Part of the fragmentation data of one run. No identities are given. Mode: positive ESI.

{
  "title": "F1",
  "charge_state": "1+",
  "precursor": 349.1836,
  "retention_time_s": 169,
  "ms2": [[349.1838,999]]
}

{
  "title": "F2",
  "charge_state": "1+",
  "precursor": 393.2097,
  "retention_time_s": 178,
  "ms2": [[393.2096,999]]
}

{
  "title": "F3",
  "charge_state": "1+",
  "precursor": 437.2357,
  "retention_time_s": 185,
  "ms2": [[437.2360,999]]
}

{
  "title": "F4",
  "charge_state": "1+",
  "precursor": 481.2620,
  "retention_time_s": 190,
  "ms2": [[481.2622,999],[481.4635,13]]
}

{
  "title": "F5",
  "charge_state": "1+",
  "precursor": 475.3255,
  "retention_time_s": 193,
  "ms2": [[322.2490,26],[435.3319,18],[453.3448,23],[475.3258,999]]
}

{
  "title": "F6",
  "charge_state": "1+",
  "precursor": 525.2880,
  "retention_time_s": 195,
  "ms2": [[525.2882,999]]
}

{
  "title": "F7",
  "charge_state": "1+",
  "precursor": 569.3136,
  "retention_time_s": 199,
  "ms2": [[569.3141,999]]
}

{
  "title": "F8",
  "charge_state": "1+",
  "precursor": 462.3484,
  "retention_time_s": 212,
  "ms2": [[322.2495,999]]
}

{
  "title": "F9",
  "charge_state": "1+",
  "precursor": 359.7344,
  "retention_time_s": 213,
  "ms2": [[247.1140,698],[265.1223,664],[342.1867,999],[344.2187,490]]
}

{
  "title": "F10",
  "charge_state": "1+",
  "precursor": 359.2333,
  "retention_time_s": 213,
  "ms2": [[247.1140,698],[265.1223,664],[342.1867,999],[344.2187,490]]
}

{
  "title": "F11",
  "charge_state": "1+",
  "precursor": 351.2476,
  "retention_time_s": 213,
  "ms2": [[96.0813,391],[209.1658,999],[227.1762,360],[247.1140,243],[265.1223,231],[322.2495,275],[342.1867,347],[344.2187,170]]
}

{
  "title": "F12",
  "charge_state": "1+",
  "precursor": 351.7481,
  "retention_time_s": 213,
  "ms2": [[96.0813,391],[209.1658,999],[227.1762,360],[247.1140,243],[265.1223,231],[322.2495,275],[342.1867,347],[344.2187,170]]
}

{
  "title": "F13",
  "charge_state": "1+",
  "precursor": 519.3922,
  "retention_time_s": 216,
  "ms2": [[228.1595,940],[322.2494,999]]
}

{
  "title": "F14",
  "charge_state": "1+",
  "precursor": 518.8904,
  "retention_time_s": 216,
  "ms2": [[228.1595,940],[322.2494,999]]
}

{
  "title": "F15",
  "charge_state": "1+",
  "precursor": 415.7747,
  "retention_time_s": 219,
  "ms2": [[152.0384,226],[228.1572,635],[237.1461,503],[247.1127,368],[249.1466,315],[264.1406,306],[265.1231,722],[293.6869,585],[342.1873,374],[343.2348,238],[344.2199,905],[359.2100,220],[360.1959,999],[376.1702,356],[377.2245,402],[378.2054,733],[406.7697,275],[415.7739,726]]
}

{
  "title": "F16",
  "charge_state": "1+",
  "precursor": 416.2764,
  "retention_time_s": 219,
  "ms2": [[152.0384,226],[228.1572,635],[237.1461,503],[247.1127,368],[249.1466,315],[264.1406,306],[265.1231,722],[293.6869,585],[342.1873,374],[343.2348,238],[344.2199,905],[359.2100,220],[360.1959,999],[376.1702,356],[377.2245,402],[378.2054,733],[406.7697,275],[416.2766,375]]
}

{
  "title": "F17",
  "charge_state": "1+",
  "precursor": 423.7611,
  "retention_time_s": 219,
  "ms2": [[228.1572,635],[237.1461,503],[247.1127,368],[249.1466,315],[251.1343,245],[264.1406,306],[265.1231,722],[293.6869,585],[321.2658,778],[342.1873,374],[344.2199,905],[360.1959,999],[376.1702,356],[377.2245,402],[378.2054,733],[406.7697,275],[415.7739,726],[416.2766,375]]
}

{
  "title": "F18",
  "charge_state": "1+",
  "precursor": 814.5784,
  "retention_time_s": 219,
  "ms2": [[661.5018,10],[774.5862,54],[792.5960,176],[814.5785,999]]
}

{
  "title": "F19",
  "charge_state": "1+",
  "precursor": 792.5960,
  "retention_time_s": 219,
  "ms2": [[322.2501,16],[435.3346,18],[548.4187,22],[661.5018,56],[680.5186,13],[774.5862,304],[792.5960,999]]
}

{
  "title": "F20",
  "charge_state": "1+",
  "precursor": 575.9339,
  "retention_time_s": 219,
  "ms2": [[228.1605,801],[340.2602,814],[341.2444,926],[435.3345,784],[436.3205,437],[452.3590,434],[453.3454,751],[521.3714,481],[521.8751,385],[529.8807,460],[565.4436,999],[566.4305,869]]
}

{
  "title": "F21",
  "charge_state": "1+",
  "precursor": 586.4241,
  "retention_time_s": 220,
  "ms2": [[228.1605,327],[340.2602,332],[341.2444,378],[418.7839,999],[435.3345,320],[436.3205,178],[452.3590,177],[521.3714,196],[521.8751,157],[529.8807,187],[565.4436,407],[566.4305,354],[577.4247,178],[586.4245,799]]
}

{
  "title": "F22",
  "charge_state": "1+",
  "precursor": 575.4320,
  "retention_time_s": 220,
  "ms2": [[228.1605,801],[340.2602,814],[341.2444,926],[435.3345,784],[436.3205,437],[452.3590,434],[521.3714,481],[521.8751,385],[529.8807,460],[565.4436,999],[566.4305,869]]
}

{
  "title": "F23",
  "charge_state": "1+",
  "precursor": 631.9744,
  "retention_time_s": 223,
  "ms2": [[341.2444,999]]
}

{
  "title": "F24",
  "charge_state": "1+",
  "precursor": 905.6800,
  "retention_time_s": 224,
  "ms2": [[887.6693,110],[905.6805,999]]
}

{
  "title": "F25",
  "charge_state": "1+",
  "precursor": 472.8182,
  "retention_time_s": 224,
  "ms2": [[237.1435,380],[265.1224,358],[293.1940,130],[293.6870,503],[294.1855,154],[344.2214,191],[350.2267,230],[350.7282,124],[360.1962,284],[378.2073,353],[406.7700,194],[463.3107,406],[463.8150,233],[472.8176,999]]
}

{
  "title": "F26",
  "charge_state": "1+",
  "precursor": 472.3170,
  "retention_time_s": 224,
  "ms2": [[237.1435,211],[265.1224,199],[293.1940,72],[293.6870,280],[294.1855,86],[344.2214,106],[350.2267,128],[350.7282,69],[360.1962,158],[378.2073,196],[406.7700,108],[463.3107,226],[463.8150,130],[472.3173,999]]
}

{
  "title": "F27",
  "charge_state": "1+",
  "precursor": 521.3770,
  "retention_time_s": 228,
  "ms2": [[114.0916,506],[209.1653,999],[226.1921,327],[228.1602,559],[321.2657,169],[322.2495,910],[339.2757,367],[341.2443,637],[434.3506,228],[435.3345,651],[436.3281,283],[452.3604,415],[453.3468,439]]
}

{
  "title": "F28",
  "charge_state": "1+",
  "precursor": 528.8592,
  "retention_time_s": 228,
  "ms2": [[519.8548,156],[520.3553,97],[528.8586,999]]
}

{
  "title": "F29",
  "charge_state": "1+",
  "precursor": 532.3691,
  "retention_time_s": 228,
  "ms2": [[114.0916,463],[209.1653,914],[226.1921,299],[227.1760,328],[228.1602,511],[321.2657,154],[322.2495,832],[339.2757,335],[341.2443,583],[434.3506,209],[435.3345,595],[436.3281,259],[452.3604,379],[453.3468,401],[532.3684,999]]
}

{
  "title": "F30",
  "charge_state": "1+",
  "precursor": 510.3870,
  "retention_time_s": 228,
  "ms2": [[114.0916,506],[209.1653,999],[226.1921,327],[227.1760,359],[228.1602,559],[321.2657,169],[322.2495,910],[339.2757,367],[341.2443,637],[434.3506,228],[435.3345,651],[436.3281,283],[452.3604,415],[453.3468,439]]
}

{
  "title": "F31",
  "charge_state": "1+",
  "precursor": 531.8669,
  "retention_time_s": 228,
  "ms2": [[114.0916,265],[209.1653,523],[226.1921,171],[227.1760,188],[228.1602,293],[321.2657,88],[322.2495,476],[339.2757,192],[341.2443,333],[434.3506,119],[435.3345,340],[436.3281,148],[452.3604,217],[453.3468,230],[531.8663,999]]
}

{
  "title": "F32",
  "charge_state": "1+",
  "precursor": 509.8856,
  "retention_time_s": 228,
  "ms2": [[114.0916,506],[209.1653,999],[226.1921,327],[227.1760,359],[228.1602,559],[321.2657,169],[322.2495,910],[339.2757,367],[341.2443,637],[434.3506,228],[435.3345,651],[436.3281,283],[452.3604,415],[453.3468,439]]
}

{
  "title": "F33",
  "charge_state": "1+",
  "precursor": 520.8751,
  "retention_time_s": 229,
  "ms2": [[114.0916,506],[209.1653,999],[226.1921,327],[227.1760,359],[228.1602,559],[321.2657,169],[322.2495,910],[339.2757,367],[341.2443,637],[434.3506,228],[435.3345,651],[436.3281,283],[452.3604,415],[453.3468,439]]
}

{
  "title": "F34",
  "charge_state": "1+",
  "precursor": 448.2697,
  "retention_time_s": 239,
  "ms2": [[448.2698,999]]
}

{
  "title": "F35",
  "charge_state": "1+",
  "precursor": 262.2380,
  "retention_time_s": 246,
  "ms2": [[200.2018,999]]
}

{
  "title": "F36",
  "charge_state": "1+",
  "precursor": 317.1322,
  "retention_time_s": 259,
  "ms2": [[151.0332,999]]
}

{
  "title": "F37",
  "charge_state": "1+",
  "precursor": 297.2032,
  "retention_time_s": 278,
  "ms2": [[277.1483,999]]
}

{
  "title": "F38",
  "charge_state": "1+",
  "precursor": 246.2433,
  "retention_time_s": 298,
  "ms2": [[246.2433,999]]
}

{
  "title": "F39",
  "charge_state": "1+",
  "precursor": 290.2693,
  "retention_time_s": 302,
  "ms2": [[228.2328,999]]
}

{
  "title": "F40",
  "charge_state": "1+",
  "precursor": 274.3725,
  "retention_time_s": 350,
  "ms2": [[70.0643,547],[230.2499,999]]
}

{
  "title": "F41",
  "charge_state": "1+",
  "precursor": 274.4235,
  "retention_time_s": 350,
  "ms2": [[70.0643,547],[230.2499,999]]
}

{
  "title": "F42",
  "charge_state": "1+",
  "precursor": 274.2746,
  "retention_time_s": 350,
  "ms2": [[70.0643,51],[230.2499,92],[274.2744,999]]
}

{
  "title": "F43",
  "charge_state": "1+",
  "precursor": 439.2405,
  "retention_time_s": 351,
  "ms2": [[254.1370,139],[326.1587,999],[431.1979,104],[439.2379,157]]
}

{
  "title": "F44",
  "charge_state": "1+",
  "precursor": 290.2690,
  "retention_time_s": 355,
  "ms2": [[242.2479,999]]
}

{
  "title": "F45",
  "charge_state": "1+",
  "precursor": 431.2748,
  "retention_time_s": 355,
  "ms2": [[254.1370,109],[300.2901,999],[344.3154,39],[354.1888,583],[362.3270,200],[384.3088,324],[428.3331,59]]
}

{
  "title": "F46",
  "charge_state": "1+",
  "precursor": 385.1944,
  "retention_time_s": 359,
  "ms2": [[151.0332,999]]
}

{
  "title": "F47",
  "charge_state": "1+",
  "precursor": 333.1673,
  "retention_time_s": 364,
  "ms2": [[209.1178,999]]
}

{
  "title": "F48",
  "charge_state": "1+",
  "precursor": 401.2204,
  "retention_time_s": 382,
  "ms2": [[401.2201,999]]
}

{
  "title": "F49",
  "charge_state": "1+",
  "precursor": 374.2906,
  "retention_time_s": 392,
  "ms2": [[328.2857,999]]
}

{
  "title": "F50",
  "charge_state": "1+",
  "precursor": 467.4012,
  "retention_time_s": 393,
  "ms2": [[72.0808,41],[186.1496,94],[254.1368,192],[276.1185,43],[354.1892,999]]
}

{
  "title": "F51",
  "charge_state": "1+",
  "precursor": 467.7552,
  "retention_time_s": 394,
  "ms2": [[72.0808,41],[186.1496,94],[254.1368,192],[276.1185,43],[354.1892,999]]
}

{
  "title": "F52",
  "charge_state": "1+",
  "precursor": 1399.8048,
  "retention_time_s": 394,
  "ms2": [[505.2281,34],[911.5449,159],[933.5383,999],[949.5046,226],[955.5210,679],[971.4934,30],[1399.8033,49]]
}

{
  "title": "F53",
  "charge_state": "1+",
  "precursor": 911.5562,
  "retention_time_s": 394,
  "ms2": [[214.1446,32],[314.1966,32],[399.2852,81],[427.2810,39],[445.2928,150],[467.2733,999],[483.2412,51],[489.2553,223],[911.5449,73]]
}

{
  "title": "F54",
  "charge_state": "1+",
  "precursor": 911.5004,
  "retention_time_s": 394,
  "ms2": [[354.1892,40],[399.2852,44],[467.2733,999],[483.2410,39],[489.2553,162]]
}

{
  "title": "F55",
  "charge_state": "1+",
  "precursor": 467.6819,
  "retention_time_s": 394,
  "ms2": [[72.0808,41],[186.1496,94],[254.1368,192],[276.1185,43],[354.1892,999]]
}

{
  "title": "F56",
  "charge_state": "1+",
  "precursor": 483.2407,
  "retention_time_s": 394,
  "ms2": [[254.1368,192],[276.1185,43],[354.1892,999],[467.2733,296]]
}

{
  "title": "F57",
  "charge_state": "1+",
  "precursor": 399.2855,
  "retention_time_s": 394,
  "ms2": [[72.0808,88],[186.1496,725],[214.1446,465],[232.1540,47],[254.1368,68],[276.1185,35],[314.1966,739],[354.1892,999],[385.1431,34]]
}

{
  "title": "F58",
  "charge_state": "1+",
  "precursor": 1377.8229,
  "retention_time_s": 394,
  "ms2": [[214.1446,32],[314.1966,32],[399.2852,81],[427.2810,39],[445.2928,150],[467.2733,999],[483.2412,51],[489.2553,223],[911.5449,73],[933.5383,462],[949.5046,105],[955.5210,315]]
}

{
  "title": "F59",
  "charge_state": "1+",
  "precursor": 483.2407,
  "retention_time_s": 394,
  "ms2": [[156.0339,915],[186.1496,293],[206.0862,97],[208.1013,104],[226.1300,72],[242.1067,999],[252.0921,374],[253.1411,102],[270.1024,826],[309.2009,96],[322.1879,75],[339.2150,65],[353.2042,144],[354.1892,67],[355.1926,87],[369.1698,151],[455.2416,75],[483.2410,770]]
}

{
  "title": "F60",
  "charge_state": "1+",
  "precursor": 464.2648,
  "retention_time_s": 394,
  "ms2": [[156.0339,915],[186.1496,293],[206.0862,97],[208.1013,104],[210.1349,56],[226.1300,72],[226.1312,55],[242.1067,999],[252.0921,374],[253.1411,102],[270.1024,826],[309.2009,96],[322.1879,75],[325.1807,64],[339.2150,65],[353.2042,144],[354.1892,67],[369.1698,151]]
}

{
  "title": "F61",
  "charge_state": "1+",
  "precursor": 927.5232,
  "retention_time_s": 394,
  "ms2": [[354.1892,40],[399.2852,44],[467.2733,999],[483.2410,39],[489.2553,162],[911.5450,64],[927.5232,72]]
}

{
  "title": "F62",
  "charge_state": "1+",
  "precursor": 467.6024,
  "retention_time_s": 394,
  "ms2": [[72.0808,41],[186.1496,94],[254.1368,192],[276.1185,43],[354.1892,999]]
}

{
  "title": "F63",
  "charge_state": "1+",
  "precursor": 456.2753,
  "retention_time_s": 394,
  "ms2": [[156.0339,915],[186.1496,293],[206.0862,97],[208.1013,104],[226.1300,72],[242.1067,999],[252.0921,374],[253.1411,102],[270.1024,826],[291.1921,55],[322.1879,75],[339.2150,65],[353.2042,144],[354.1892,67],[368.1930,51],[369.1698,151]]
}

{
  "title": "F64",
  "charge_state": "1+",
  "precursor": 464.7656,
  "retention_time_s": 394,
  "ms2": [[156.0339,915],[186.1496,293],[206.0862,97],[208.1013,104],[210.1349,56],[226.1300,72],[226.1312,55],[242.1067,999],[252.0921,374],[253.1411,102],[270.1024,826],[309.2009,96],[322.1879,75],[325.1807,64],[339.2150,65],[353.2042,144],[354.1892,67],[369.1698,151]]
}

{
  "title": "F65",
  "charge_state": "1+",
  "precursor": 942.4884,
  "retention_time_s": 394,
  "ms2": [[399.2852,44],[467.2733,999],[483.2410,39],[489.2553,162],[911.5450,64],[927.5232,72]]
}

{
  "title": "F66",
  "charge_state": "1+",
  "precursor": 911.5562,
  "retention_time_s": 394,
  "ms2": [[354.1892,40],[399.2852,44],[467.2733,999],[483.2410,39],[489.2553,162],[911.5450,64]]
}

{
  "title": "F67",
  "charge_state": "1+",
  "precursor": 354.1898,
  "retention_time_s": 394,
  "ms2": [[269.0965,999]]
}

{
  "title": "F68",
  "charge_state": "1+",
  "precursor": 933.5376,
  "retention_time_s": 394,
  "ms2": [[214.1446,116],[314.1966,185],[399.2852,272],[427.2809,67],[445.2928,133],[483.2410,243],[489.2553,999],[499.2104,55],[505.2281,55],[729.3525,51],[911.5450,396],[927.5232,446],[933.5383,100]]
}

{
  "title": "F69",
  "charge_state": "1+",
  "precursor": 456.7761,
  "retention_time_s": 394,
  "ms2": [[156.0339,915],[186.1496,293],[206.0862,97],[208.1013,104],[226.1300,72],[242.1067,999],[252.0921,374],[253.1411,102],[270.1024,826],[291.1921,55],[322.1879,75],[339.2150,65],[353.2042,144],[354.1892,67],[368.1930,51],[369.1698,151]]
}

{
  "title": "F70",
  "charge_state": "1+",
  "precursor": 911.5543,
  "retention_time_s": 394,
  "ms2": [[354.1892,40],[399.2852,44],[467.2733,999],[483.2410,39],[489.2553,162],[911.5450,64]]
}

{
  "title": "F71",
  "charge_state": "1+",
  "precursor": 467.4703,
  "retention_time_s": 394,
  "ms2": [[72.0808,41],[186.1496,94],[254.1368,192],[276.1185,43],[354.1892,999]]
}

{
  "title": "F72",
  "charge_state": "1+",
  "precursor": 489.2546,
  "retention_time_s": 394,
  "ms2": [[72.0808,41],[186.1496,94],[254.1368,192],[276.1185,43],[354.1892,999],[467.2733,296],[489.2553,63]]
}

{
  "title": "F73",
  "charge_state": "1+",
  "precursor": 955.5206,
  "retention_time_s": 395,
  "ms2": [[214.1446,116],[314.1966,185],[399.2852,272],[427.2809,67],[445.2928,133],[483.2410,243],[489.2553,999],[505.2281,55],[729.3525,51],[911.5450,396],[927.5232,446],[933.5383,100],[942.4867,99],[949.5046,152],[955.5210,584]]
}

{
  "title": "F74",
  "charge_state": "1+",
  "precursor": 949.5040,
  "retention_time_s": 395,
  "ms2": [[214.1446,116],[399.2852,272],[445.2928,133],[489.2553,999],[505.2281,55],[729.3525,51],[933.5383,100],[942.4867,99],[949.5046,152]]
}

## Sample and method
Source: Bacillus
Instrument: Waters Vion IMS QTof
Preparation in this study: Broth supernatant extracted with ethyl acetate, dried, resuspended in 1:1 acetonitrile:water with 1% formic acid, diluted in methanol, filtered. UPLC BEH C18 reversed phase, low pH, Vion IMS QTof.
Extract: ethyl acetate
Material: fermentation broth supernatant
Strain: Bacillus phylogenetic group B1
This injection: chromatography: Reversed phase; ACQUITY UPLC BEH C18 (50 x 2.1mm,1.7um)
Data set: Metabolomics and Molecular Networking-Guided Screening of Bacillus-Derived Bioactive Compounds Against a Highly Lethal Vibrio Species
Accession: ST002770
